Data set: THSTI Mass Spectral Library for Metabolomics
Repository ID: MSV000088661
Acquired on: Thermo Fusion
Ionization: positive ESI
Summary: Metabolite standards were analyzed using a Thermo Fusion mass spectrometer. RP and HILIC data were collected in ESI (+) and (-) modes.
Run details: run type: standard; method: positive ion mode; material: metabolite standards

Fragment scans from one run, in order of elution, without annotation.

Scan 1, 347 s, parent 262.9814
mz 98.9188 | abundance 12 / mz 104.9921 | abundance 100 / mz 163.1731 | abundance 6 / mz 180.9780 | abundance 17 / mz 198.9882 | abundance 8 / mz 199.0232 | abundance 6 / mz 245.9122 | abundance 6

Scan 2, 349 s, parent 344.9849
mz 104.9921 | abundance 100 / mz 198.9888 | abundance 5 / mz 262.9805 | abundance 70

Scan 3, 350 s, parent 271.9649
mz 111.0911 | abundance 5 / mz 112.0267 | abundance 5 / mz 148.8105 | abundance 11 / mz 148.8212 | abundance 10 / mz 148.8314 | abundance 6 / mz 148.8403 | abundance 5 / mz 214.0056 | abundance 100 / mz 217.0819 | abundance 5 / mz 235.9788 | abundance 5

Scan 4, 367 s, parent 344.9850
mz 63.0578 | abundance 6 / mz 70.9478 | abundance 8 / mz 87.9723 | abundance 7 / mz 104.9921 | abundance 100 / mz 112.8956 | abundance 24 / mz 128.9529 | abundance 7 / mz 144.9270 | abundance 14 / mz 160.9010 | abundance 6 / mz 203.9647 | abundance 8 / mz 262.9807 | abundance 72 / mz 275.7295 | abundance 7

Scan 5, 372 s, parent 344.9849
mz 51.9815 | abundance 6 / mz 55.9269 | abundance 6 / mz 64.0857 | abundance 6 / mz 71.0260 | abundance 6 / mz 98.0418 | abundance 6 / mz 104.9922 | abundance 100 / mz 112.8953 | abundance 13 / mz 144.9270 | abundance 15 / mz 150.9866 | abundance 6 / mz 233.9598 | abundance 6 / mz 262.1701 | abundance 6 / mz 262.9805 | abundance 68

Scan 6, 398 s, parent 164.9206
mz 61.9304 | abundance 5 / mz 82.9975 | abundance 13 / mz 101.0082 | abundance 39 / mz 108.0458 | abundance 5 / mz 119.0187 | abundance 100 / mz 123.0914 | abundance 7 / mz 124.0240 | abundance 12 / mz 137.0293 | abundance 22 / mz 142.0346 | abundance 52 / mz 142.1678 | abundance 5 / mz 152.1318 | abundance 5 / mz 160.0451 | abundance 7

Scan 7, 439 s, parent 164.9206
mz 82.9447 | abundance 6 / mz 82.9976 | abundance 7 / mz 86.9306 | abundance 4 / mz 101.0082 | abundance 42 / mz 107.0599 | abundance 7 / mz 119.0186 | abundance 100 / mz 123.0911 | abundance 6 / mz 124.0238 | abundance 6 / mz 137.0290 | abundance 20 / mz 142.0346 | abundance 63 / mz 160.0448 | abundance 12

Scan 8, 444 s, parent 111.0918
mz 70.0650 | abundance 23 / mz 111.0915 | abundance 100

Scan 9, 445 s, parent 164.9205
mz 82.9976 | abundance 9 / mz 101.0082 | abundance 41 / mz 119.0187 | abundance 100 / mz 124.0237 | abundance 6 / mz 137.0289 | abundance 16 / mz 137.0813 | abundance 4 / mz 142.0345 | abundance 55 / mz 148.8132 | abundance 11 / mz 148.8214 | abundance 6 / mz 148.8302 | abundance 6 / mz 160.0449 | abundance 6 / mz 164.9197 | abundance 4

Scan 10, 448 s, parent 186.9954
mz 77.8828 | abundance 6 / mz 80.8938 | abundance 6 / mz 88.0211 | abundance 8 / mz 104.9921 | abundance 100 / mz 115.0004 | abundance 5 / mz 115.0094 | abundance 6 / mz 128.9527 | abundance 9

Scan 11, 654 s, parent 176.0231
mz 50.4430 | abundance 6 / mz 54.7599 | abundance 6 / mz 72.1759 | abundance 6 / mz 76.4438 | abundance 5 / mz 83.1711 | abundance 5 / mz 91.1957 | abundance 6 / mz 98.4307 | abundance 6 / mz 113.3225 | abundance 6 / mz 118.0860 | abundance 100 / mz 148.2248 | abundance 6 / mz 156.7980 | abundance 6 / mz 163.8261 | abundance 6 / mz 171.9738 | abundance 5 / mz 173.4720 | abundance 20 / mz 173.4817 | abundance 18

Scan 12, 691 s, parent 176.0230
mz 59.0806 | abundance 6 / mz 67.0732 | abundance 6 / mz 71.8940 | abundance 7 / mz 76.9294 | abundance 7 / mz 104.1427 | abundance 6 / mz 115.1002 | abundance 6 / mz 118.0860 | abundance 100 / mz 162.8043 | abundance 5
